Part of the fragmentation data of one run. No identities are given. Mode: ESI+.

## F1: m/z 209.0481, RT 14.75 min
major (over 15%): 209.0468, 203.9382, 203.8802, 196.9730, 193.0161, 155.9751, 117.9592, 110.1364, 102.9483, 67.9351

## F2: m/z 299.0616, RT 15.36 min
major (over 15%): 299.0612, 285.0285, 268.9968, 167.1380, 91.0583, 68.9215, 51.9036

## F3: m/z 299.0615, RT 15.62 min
major (over 15%): 299.0632, 286.2323, 285.0288, 283.0268, 268.9964, 171.2218, 150.0111, 91.0579, 73.0474
minor (up to 15%): 288.2410, 175.9532

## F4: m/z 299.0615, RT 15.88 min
major (over 15%): 299.0638, 285.0286, 268.9966, 219.8004, 137.9635, 88.0792, 81.9462

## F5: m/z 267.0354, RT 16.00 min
major (over 15%): 229.0006, 225.0412, 91.0580, 73.0474
minor (up to 15%): 265.0190, 112.0606, 109.1001, 90.0646, 81.0782, 56.0811

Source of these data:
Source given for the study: environmental samples
Instrument: Q Exactive
Preparation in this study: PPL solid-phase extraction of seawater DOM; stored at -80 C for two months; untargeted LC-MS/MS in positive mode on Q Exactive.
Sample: method: LC-MS/MS positive mode, Q Exactive; setting: CTD cast seawater; material: seawater dissolved organic matter (PPL extract)
Data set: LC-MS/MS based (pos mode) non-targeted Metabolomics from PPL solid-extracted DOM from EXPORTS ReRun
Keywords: dom, EXPORTS, Marine Metabolomics
